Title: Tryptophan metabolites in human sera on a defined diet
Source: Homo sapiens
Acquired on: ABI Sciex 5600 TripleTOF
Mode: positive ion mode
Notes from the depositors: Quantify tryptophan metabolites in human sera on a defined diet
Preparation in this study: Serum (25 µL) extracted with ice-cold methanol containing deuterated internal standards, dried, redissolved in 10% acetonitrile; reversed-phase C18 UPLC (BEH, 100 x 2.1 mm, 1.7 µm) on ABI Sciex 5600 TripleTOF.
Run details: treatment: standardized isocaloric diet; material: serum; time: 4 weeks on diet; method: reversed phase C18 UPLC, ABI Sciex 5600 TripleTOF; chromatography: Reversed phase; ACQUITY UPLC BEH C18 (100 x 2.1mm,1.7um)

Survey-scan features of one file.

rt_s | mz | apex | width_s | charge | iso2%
1044 | 367.280 | 1.4e2 | 18 | - | -
1044 | 293.314 | 1.3e2 | 30 | - | -
1044 | 149.146 | 9.9e1 | 16 | - | -
1044 | 275.194 | 9.1e1 | 21 | - | -
1044 | 184.187 | 8.7e1 | 9 | - | -
1044 | 142.137 | 8.0e1 | 11 | - | -
1044 | 151.163 | 5.4e1 | 14 | - | -
1049 | 330.289 | 5.0e2 | 9 | - | -
1049 | 427.297 | 3.8e2 | 9 | - | -
1049 | 366.273 | 2.9e2 | 11 | - | -
1049 | 301.286 | 2.1e2 | 14 | - | -
1049 | 439.392 | 1.7e2 | 14 | - | -
1049 | 287.333 | 1.7e2 | 14 | - | -
1049 | 282.616 | 1.5e2 | 14 | - | -
1049 | 137.145 | 5.6e1 | 18 | - | -
1051 | 226.240 | 4.4e2 | 14 | - | -
1051 | 160.632 | 2.5e2 | 16 | - | -
1051 | 350.293 | 1.9e2 | 16 | - | -
1051 | 284.828 | 1.8e2 | 9 | - | -
1051 | 445.371 | 1.3e2 | 16 | - | -
1051 | 121.111 | 1.2e2 | 18 | - | -
1051 | 135.129 | 1.2e2 | 23 | - | -
1051 | 125.107 | 1.1e2 | 28 | - | -
1051 | 128.118 | 1.0e2 | 14 | - | -
1051 | 100.083 | 7.5e1 | 14 | - | -
1051 | 343.210 | 7.0e1 | 25 | - | -
1053 | 395.380 | 1.8e2 | 21 | - | -
1053 | 163.164 | 1.1e2 | 21 | - | -
1053 | 409.342 | 9.1e1 | 21 | - | -
1053 | 469.423 | 9.1e1 | 14 | - | -
1053 | 95.092 | 8.4e1 | 32 | - | -
1056 | 467.431 | 3.1e2 | 16 | - | -
1056 | 489.413 | 2.5e2 | 14 | - | -
1056 | 341.134 | 1.2e2 | 30 | - | -
1056 | 351.344 | 8.3e1 | 14 | - | -
1058 | 67.033 | 3.7e2 | 18 | - | -
1058 | 495.391 | 3.0e2 | 16 | - | -
1058 | 455.389 | 1.6e2 | 14 | - | -
1058 | 431.438 | 1.1e2 | 21 | - | -
1058 | 311.184 | 1.0e2 | 23 | - | -
1058 | 55.010 | 1.0e2 | 21 | - | -
1058 | 339.303 | 9.9e1 | 12 | - | -
1058 | 370.355 | 9.0e1 | 18 | - | -
1058 | 220.202 | 6.2e1 | 11 | - | -
1058 | 407.363 | 5.3e1 | 16 | - | -
1058 | 57.056 | 3.4e1 | 11 | - | -
1060 | 261.176 | 2.0e2 | 30 | - | -
1060 | 390.819 | 1.4e2 | 9 | - | -
1060 | 385.352 | 1.3e2 | 23 | - | -
1060 | 411.312 | 9.7e1 | 32 | - | -
1060 | 401.344 | 8.5e1 | 18 | - | -
1060 | 384.795 | 8.3e1 | 21 | - | -
1060 | 262.181 | 7.8e1 | 14 | - | -
1060 | 437.401 | 7.0e1 | 14 | - | -
1060 | 69.998 | 5.3e1 | 21 | - | -
1060 | 136.074 | 4.3e1 | 9 | - | -
1060 | 435.328 | 4.0e1 | 16 | - | -
1060 | 90.515 | 3.3e1 | 9 | - | -
1063 | 433.383 | 2.3e2 | 11 | - | -
1063 | 371.400 | 1.6e2 | 30 | - | -
1063 | 405.377 | 1.6e2 | 34 | - | -
1063 | 479.389 | 1.3e2 | 14 | - | -
1063 | 447.398 | 1.1e2 | 23 | - | -
1063 | 406.385 | 1.0e2 | 48 | - | -
1063 | 241.278 | 7.9e1 | 11 | - | -
1063 | 394.310 | 5.9e1 | 21 | - | -
1063 | 130.062 | 5.7e1 | 14 | - | -
1063 | 355.152 | 5.3e1 | 9 | - | -
1063 | 51.012 | 3.6e1 | 16 | - | -
1065 | 313.310 | 6.0e2 | 9 | 1 | -
1065 | 331.323 | 3.7e2 | 11 | - | -
1065 | 429.372 | 2.0e2 | 16 | - | -
1065 | 365.309 | 1.5e2 | 11 | - | -
1065 | 416.326 | 1.1e2 | 16 | - | -
1065 | 392.834 | 7.4e1 | 11 | - | -
1065 | 341.345 | 6.2e1 | 16 | - | -
1065 | 407.800 | 5.7e1 | 18 | - | -
1065 | 118.097 | 4.7e1 | 11 | - | -
1067 | 337.205 | 1.7e2 | 21 | - | -
1067 | 366.275 | 1.6e2 | 18 | - | -
1067 | 160.632 | 1.2e2 | 23 | - | -
1067 | 398.380 | 7.1e1 | 16 | - | -
1067 | 391.823 | 6.6e1 | 11 | - | -
1067 | 424.829 | 6.5e1 | 18 | - | -
1067 | 403.321 | 6.0e1 | 16 | - | -
1067 | 381.233 | 5.0e1 | 11 | - | -
1067 | 365.181 | 4.9e1 | 21 | - | -
1067 | 463.393 | 4.1e1 | 23 | - | -
1070 | 313.180 | 1.3e2 | 34 | - | -
1070 | 435.399 | 1.1e2 | 9 | - | -
1070 | 240.258 | 9.3e1 | 11 | - | -
1070 | 367.346 | 7.4e1 | 16 | - | -
1072 | 270.308 | 1.8e2 | 21 | - | -
1072 | 354.375 | 1.7e2 | 7 | - | -
1072 | 443.379 | 1.0e2 | 25 | - | -
1072 | 487.420 | 9.0e1 | 21 | - | -
1072 | 365.341 | 7.0e1 | 32 | - | -
1072 | 405.335 | 6.9e1 | 23 | - | -
1072 | 358.344 | 6.5e1 | 30 | - | -
1074 | 428.299 | 1.0e2 | 14 | - | -
1074 | 442.353 | 1.0e2 | 28 | - | -
1074 | 467.425 | 8.6e1 | 14 | - | -
1074 | 280.294 | 7.1e1 | 34 | - | -
1074 | 383.335 | 6.1e1 | 18 | - | -
1074 | 198.206 | 6.0e1 | 9 | - | -
1076 | 455.383 | 9.2e1 | 32 | - | -
1076 | 406.893 | 5.0e1 | 25 | - | -
1079 | 327.237 | 1.5e2 | 9 | - | -
1079 | 393.257 | 1.1e2 | 21 | - | -
1079 | 381.347 | 1.1e2 | 7 | - | -
1081 | 221.177 | 2.1e2 | 9 | - | -
1081 | 235.194 | 1.7e2 | 14 | - | -
1081 | 361.209 | 1.4e2 | 9 | - | -
1083 | 457.404 | 3.3e2 | 11 | 1 | -
1083 | 451.357 | 2.9e2 | 9 | - | -
1083 | 413.373 | 1.7e2 | 21 | - | -
1083 | 431.436 | 1.7e2 | 7 | - | -
1083 | 447.439 | 1.3e2 | 23 | - | -
1083 | 352.832 | 9.5e1 | 18 | - | -
1083 | 325.308 | 5.8e1 | 16 | - | -
1086 | 398.810 | 5.9e2 | 32 | - | -
1086 | 214.202 | 1.1e2 | 16 | - | -
1086 | 390.817 | 1.1e2 | 25 | - | -
1086 | 378.871 | 7.0e1 | 21 | - | -
1086 | 398.389 | 7.0e1 | 11 | - | -
1086 | 213.170 | 6.3e1 | 16 | - | -
1086 | 92.044 | 6.1e1 | 18 | - | -
1086 | 251.153 | 6.1e1 | 28 | - | -
1086 | 123.091 | 5.8e1 | 23 | - | -
1086 | 340.390 | 3.5e1 | 16 | - | -
1088 | 236.193 | 1.5e2 | 48 | - | -
1088 | 394.345 | 6.9e1 | 30 | - | -
1090 | 424.829 | 1.2e2 | 32 | - | -
1090 | 397.803 | 5.7e1 | 11 | - | -
1090 | 102.099 | 3.9e1 | 23 | - | -
1093 | 465.407 | 2.0e2 | 18 | - | -
1093 | 435.423 | 8.7e1 | 9 | - | -
1093 | 313.311 | 7.2e1 | 14 | - | -
1095 | 308.330 | 5.7e2 | 9 | 1 | -
1095 | 55.044 | 3.0e2 | 28 | - | -
1095 | 352.835 | 2.1e2 | 28 | - | -
1095 | 367.378 | 1.8e2 | 46 | - | -
1095 | 143.972 | 6.6e1 | 30 | - | -
1097 | 380.296 | 3.5e2 | 32 | 2 | -
1097 | 256.291 | 2.5e2 | 21 | - | -
1097 | 465.400 | 1.8e2 | 25 | - | -
1097 | 467.413 | 1.6e2 | 14 | - | -
1097 | 308.282 | 1.4e2 | 28 | - | -
1097 | 378.796 | 1.3e2 | 11 | - | -
1097 | 443.390 | 1.1e2 | 21 | - | -
1097 | 411.314 | 8.2e1 | 18 | - | -
1097 | 405.880 | 7.7e1 | 28 | - | -
1097 | 158.977 | 7.2e1 | 18 | - | -
1097 | 351.343 | 6.9e1 | 16 | - | -
1097 | 482.095 | 6.6e1 | 23 | - | -
1097 | 323.181 | 6.1e1 | 23 | - | -
1097 | 280.191 | 5.9e1 | 16 | - | -
1097 | 388.304 | 5.6e1 | 14 | - | -
1097 | 237.134 | 5.0e1 | 9 | - | -
1099 | 399.312 | 3.3e2 | 60 | - | -
1099 | 356.337 | 2.7e2 | 21 | 2 | -
1099 | 447.390 | 2.5e2 | 32 | - | -
1099 | 400.813 | 2.0e2 | 46 | 2 | -
1099 | 401.813 | 1.4e2 | 28 | - | -
1099 | 412.319 | 1.2e2 | 16 | - | -
1099 | 224.195 | 6.1e1 | 25 | - | -
1099 | 169.102 | 5.0e1 | 23 | - | -
1099 | 196.124 | 4.2e1 | 14 | - | -
1099 | 157.101 | 4.0e1 | 14 | - | -
1099 | 52.009 | 3.9e1 | 53 | - | -
1102 | 353.842 | 4.0e2 | 34 | - | -
1102 | 305.190 | 3.6e2 | 14 | - | -
1102 | 373.307 | 2.8e2 | 23 | - | -
1102 | 315.292 | 2.8e2 | 14 | 2 | -
1102 | 397.883 | 2.8e2 | 11 | - | -
1102 | 430.363 | 2.4e2 | 16 | - | -
1102 | 381.295 | 2.4e2 | 21 | - | -
1102 | 381.792 | 2.4e2 | 9 | 2 | -
1102 | 342.741 | 2.0e2 | 16 | - | -
1102 | 391.384 | 1.9e2 | 11 | - | -
1102 | 383.835 | 1.9e2 | 28 | - | -
1102 | 322.802 | 1.7e2 | 18 | - | -
1102 | 379.299 | 1.6e2 | 28 | - | -
1102 | 479.391 | 1.6e2 | 23 | - | -
1102 | 341.340 | 1.4e2 | 21 | - | -
1102 | 319.299 | 1.2e2 | 14 | - | -
1102 | 363.820 | 1.1e2 | 23 | - | -
1102 | 405.339 | 1.1e2 | 21 | - | -
1102 | 349.383 | 9.7e1 | 11 | - | -
1102 | 85.108 | 5.1e1 | 18 | - | -
1104 | 393.378 | 6.8e1 | 64 | - | -
1104 | 425.325 | 5.6e1 | 21 | - | -
1104 | 115.974 | 4.0e1 | 25 | - | -
1106 | 337.206 | 6.4e2 | 11 | 1 | 45
1106 | 339.329 | 6.4e2 | 9 | 1 | -
1106 | 325.249 | 6.3e2 | 9 | 1 | -
1106 | 211.191 | 5.3e2 | 9 | - | -
1106 | 265.283 | 4.0e2 | 16 | - | -
1106 | 197.174 | 3.6e2 | 11 | - | -
1106 | 179.161 | 3.5e2 | 9 | - | -
1106 | 185.172 | 3.4e2 | 9 | - | -
1106 | 111.126 | 3.0e2 | 9 | - | -
1106 | 207.196 | 3.0e2 | 14 | - | -
1106 | 125.143 | 2.9e2 | 11 | - | -
1106 | 379.326 | 2.8e2 | 7 | - | -
1106 | 319.232 | 2.8e2 | 11 | - | -
1106 | 165.143 | 2.7e2 | 9 | - | -
1106 | 171.155 | 2.7e2 | 9 | - | -
1106 | 97.109 | 2.6e2 | 9 | - | -
1106 | 199.190 | 2.6e2 | 7 | - | -
1106 | 221.250 | 2.5e2 | 9 | - | -
1106 | 139.160 | 2.2e2 | 11 | - | -
1106 | 153.178 | 2.1e2 | 9 | - | -
1106 | 169.139 | 2.1e2 | 9 | - | -
1106 | 261.178 | 2.0e2 | 25 | - | -
1106 | 393.341 | 1.9e2 | 62 | - | -
1106 | 157.137 | 1.8e2 | 14 | - | -
1106 | 151.126 | 1.6e2 | 7 | - | -
1106 | 189.183 | 1.4e2 | 14 | - | -
1106 | 405.381 | 1.4e2 | 44 | - | -
1106 | 352.211 | 1.3e2 | 9 | - | -
1106 | 113.142 | 1.3e2 | 32 | - | -
1106 | 155.121 | 1.1e2 | 14 | - | -
1106 | 165.181 | 1.1e2 | 14 | - | -
1106 | 367.346 | 9.9e1 | 60 | - | -
1106 | 123.128 | 8.9e1 | 25 | - | -
1106 | 121.111 | 8.2e1 | 21 | - | -
1106 | 350.295 | 5.9e1 | 18 | - | -
1106 | 275.193 | 5.8e1 | 41 | - | -
1109 | 303.263 | 4.9e2 | 11 | - | -
1109 | 225.208 | 4.4e2 | 11 | - | -
1109 | 193.178 | 3.8e2 | 11 | - | -
1109 | 352.332 | 3.7e2 | 41 | - | -
1109 | 183.157 | 3.1e2 | 14 | - | -
1109 | 163.164 | 1.9e2 | 14 | - | -
1109 | 175.165 | 1.8e2 | 11 | - | -
1109 | 181.177 | 1.8e2 | 11 | - | -
1109 | 153.142 | 1.7e2 | 16 | - | -
1109 | 167.160 | 1.7e2 | 14 | - | -
1109 | 239.227 | 1.5e2 | 11 | - | -
1109 | 147.130 | 1.5e2 | 14 | - | -
1109 | 143.120 | 1.2e2 | 11 | - | -
1109 | 135.129 | 1.2e2 | 14 | - | -
1109 | 139.124 | 1.1e2 | 25 | - | -
1109 | 95.093 | 1.1e2 | 37 | - | -
1109 | 83.091 | 1.1e2 | 9 | - | -
1109 | 129.103 | 1.0e2 | 11 | - | -
1109 | 402.317 | 9.2e1 | 55 | - | -
1109 | 109.110 | 9.1e1 | 23 | - | -
1109 | 133.113 | 8.2e1 | 14 | - | -
1109 | 363.317 | 7.8e1 | 14 | - | -
1109 | 81.076 | 7.1e1 | 21 | - | -
1109 | 203.200 | 5.7e1 | 18 | - | -
1109 | 97.072 | 5.4e1 | 18 | - | -
1109 | 115.084 | 4.6e1 | 18 | - | -
1113 | 372.365 | 1.1e2 | 34 | - | -
1113 | 355.151 | 6.7e1 | 34 | - | -
1116 | 332.306 | 2.0e2 | 14 | - | -
1116 | 487.420 | 1.5e2 | 30 | - | -
1116 | 445.421 | 1.2e2 | 14 | - | -
1118 | 114.101 | 2.4e2 | 85 | - | -
1118 | 283.311 | 2.0e2 | 16 | - | -
1118 | 136.124 | 1.7e2 | 71 | - | -
1118 | 308.241 | 8.9e1 | 25 | - | -
1118 | 406.389 | 8.5e1 | 37 | - | -
1118 | 187.079 | 7.2e1 | 55 | - | -
1118 | 284.325 | 6.4e1 | 28 | - | -
1118 | 240.220 | 4.4e1 | 23 | - | -
1122 | 308.330 | 6.1e2 | 14 | 1 | -
1122 | 124.098 | 4.6e2 | 78 | - | -
1122 | 108.089 | 4.0e2 | 67 | - | -
1122 | 313.184 | 1.2e2 | 25 | - | -
1122 | 371.145 | 1.1e2 | 48 | - | -
1122 | 391.377 | 9.9e1 | 30 | - | -
1122 | 373.315 | 8.9e1 | 11 | - | -
1122 | 467.421 | 8.8e1 | 16 | - | -
1122 | 241.277 | 8.2e1 | 46 | - | -
1122 | 255.260 | 6.5e1 | 48 | - | -
1122 | 179.123 | 6.4e1 | 23 | - | -
1122 | 421.374 | 5.2e1 | 46 | - | -
1122 | 285.311 | 4.1e1 | 14 | - | -
1125 | 366.415 | 6.3e2 | 41 | 1 | -
1125 | 441.351 | 2.3e2 | 46 | - | -
1125 | 378.371 | 2.1e2 | 16 | - | -
1125 | 489.415 | 2.0e2 | 21 | 1 | -
1125 | 436.396 | 1.5e2 | 25 | - | -
1125 | 300.179 | 1.4e2 | 28 | - | -
1125 | 430.367 | 1.3e2 | 11 | - | -
1125 | 371.863 | 1.3e2 | 14 | - | -
1125 | 361.214 | 1.2e2 | 28 | - | -
1125 | 329.272 | 1.1e2 | 14 | - | -
1125 | 351.220 | 1.1e2 | 23 | - | -
1125 | 421.814 | 1.1e2 | 23 | - | -
1125 | 395.383 | 1.1e2 | 11 | - | -
1125 | 457.406 | 9.5e1 | 18 | - | -
1125 | 391.884 | 9.5e1 | 23 | - | -
1125 | 199.115 | 9.0e1 | 60 | - | -
1125 | 273.198 | 8.8e1 | 41 | - | -
1125 | 368.382 | 8.6e1 | 30 | - | -
1125 | 380.797 | 8.4e1 | 16 | - | -
1125 | 213.132 | 8.1e1 | 46 | - | -
1125 | 280.190 | 8.0e1 | 34 | - | -
1125 | 421.386 | 7.2e1 | 23 | - | -
1125 | 207.158 | 7.0e1 | 23 | - | -
1125 | 277.247 | 6.8e1 | 18 | - | -
1125 | 243.237 | 6.6e1 | 32 | - | -
1125 | 306.194 | 6.6e1 | 21 | - | -
1125 | 226.975 | 6.4e1 | 16 | - | -
1125 | 336.167 | 6.0e1 | 55 | - | -
1125 | 178.176 | 5.1e1 | 21 | - | -
1125 | 326.419 | 4.4e1 | 16 | - | -
1127 | 357.845 | 4.9e2 | 39 | - | -
1127 | 52.021 | 3.6e2 | 41 | - | -
1127 | 195.121 | 1.9e2 | 80 | - | -
1127 | 479.393 | 1.8e2 | 16 | - | -
1127 | 299.327 | 1.7e2 | 34 | - | -
1127 | 167.087 | 1.5e2 | 78 | - | -
1127 | 349.225 | 1.4e2 | 39 | - | -
1127 | 398.384 | 1.0e2 | 44 | - | -
1127 | 188.073 | 9.2e1 | 76 | - | -
1127 | 164.159 | 8.7e1 | 30 | - | -
1127 | 283.206 | 7.9e1 | 14 | - | -
1127 | 167.050 | 7.6e1 | 74 | - | -
1127 | 165.107 | 7.6e1 | 60 | - | -
1127 | 220.204 | 7.2e1 | 92 | - | -
1127 | 54.036 | 7.0e1 | 51 | - | -
1127 | 92.044 | 6.8e1 | 46 | - | -
1127 | 185.134 | 6.5e1 | 78 | - | -
1127 | 102.136 | 6.4e1 | 23 | - | -
1127 | 51.013 | 5.4e1 | 46 | - | -
1127 | 213.167 | 5.1e1 | 12 | - | -
1127 | 153.106 | 4.9e1 | 23 | - | -
1129 | 67.033 | 5.6e2 | 34 | - | -
1129 | 261.174 | 2.9e2 | 23 | 1 | -
1129 | 150.141 | 1.9e2 | 71 | - | -
1129 | 390.815 | 1.9e2 | 28 | - | -
1129 | 315.213 | 1.4e2 | 32 | - | -
1129 | 383.338 | 1.4e2 | 21 | - | -
1129 | 341.135 | 1.4e2 | 21 | - | -
1129 | 236.193 | 1.2e2 | 39 | - | -
1129 | 447.435 | 1.1e2 | 25 | - | -
1129 | 449.416 | 1.1e2 | 39 | - | -
1129 | 275.194 | 8.9e1 | 14 | - | -
1129 | 221.139 | 8.8e1 | 23 | - | -
1129 | 309.238 | 8.5e1 | 14 | - | -
1129 | 297.278 | 8.1e1 | 32 | - | -
1129 | 280.195 | 7.2e1 | 18 | - | -
1129 | 368.228 | 6.4e1 | 25 | - | -
1129 | 416.327 | 6.0e1 | 18 | - | -
1129 | 427.292 | 5.3e1 | 23 | - | -
1129 | 242.312 | 5.3e1 | 30 | - | -
1132 | 123.110 | 1.7e2 | 67 | - | -
1132 | 313.179 | 9.5e1 | 23 | - | -
1132 | 234.115 | 8.7e1 | 32 | - | -
1132 | 391.824 | 8.4e1 | 21 | - | -
1132 | 491.431 | 8.0e1 | 14 | - | -
1132 | 381.398 | 5.1e1 | 23 | - | -
1134 | 429.424 | 4.3e2 | 39 | - | -
1134 | 371.402 | 2.7e2 | 48 | - | -
1134 | 432.440 | 1.4e2 | 32 | - | -
1136 | 478.387 | 6.2e2 | 34 | - | -
1136 | 397.801 | 2.0e2 | 18 | - | -
1136 | 451.358 | 5.7e1 | 16 | - | -
1136 | 88.119 | 5.3e1 | 37 | - | -
1136 | 193.142 | 5.1e1 | 60 | - | -
1139 | 431.438 | 2.3e2 | 48 | - | -
1139 | 445.420 | 2.1e2 | 16 | 1 | -
1139 | 404.835 | 1.8e2 | 18 | 2 | -
1139 | 463.391 | 1.3e2 | 32 | - | -
1139 | 356.837 | 6.4e1 | 16 | - | -
1139 | 269.168 | 5.2e1 | 18 | - | -
1141 | 409.804 | 5.2e2 | 21 | 2 | -
1141 | 351.827 | 1.7e2 | 30 | 2 | -
1141 | 350.336 | 1.7e2 | 34 | 2 | -
1141 | 367.342 | 1.1e2 | 21 | - | -
1141 | 314.283 | 9.8e1 | 16 | - | -
1141 | 415.827 | 9.8e1 | 25 | - | -
1141 | 403.319 | 7.8e1 | 14 | - | -
1141 | 237.134 | 5.6e1 | 44 | - | -
1141 | 323.186 | 5.6e1 | 23 | - | -
1141 | 109.091 | 4.5e1 | 18 | - | -
1145 | 228.220 | 7.4e2 | 14 | 1 | -
1145 | 226.204 | 7.1e2 | 14 | 1 | -
1145 | 424.829 | 4.4e2 | 18 | 2 | -
1145 | 410.811 | 3.6e2 | 28 | 2 | -
1145 | 53.016 | 3.2e2 | 92 | - | -
1145 | 296.329 | 3.2e2 | 16 | - | -
1145 | 399.311 | 3.0e2 | 32 | - | -
1145 | 399.817 | 2.9e2 | 44 | 2 | -
1145 | 379.290 | 2.8e2 | 16 | - | -
1145 | 403.827 | 2.7e2 | 28 | - | -
1145 | 397.804 | 2.4e2 | 30 | 2 | -
1145 | 362.311 | 2.1e2 | 21 | 2 | -
1145 | 372.792 | 2.0e2 | 21 | 2 | -
1145 | 250.205 | 1.8e2 | 41 | - | -
1145 | 423.822 | 1.8e2 | 37 | 2 | -
1145 | 244.218 | 1.7e2 | 9 | - | -
1145 | 211.191 | 1.7e2 | 16 | - | -
1145 | 479.390 | 1.6e2 | 34 | - | -
1145 | 191.163 | 1.5e2 | 9 | - | -
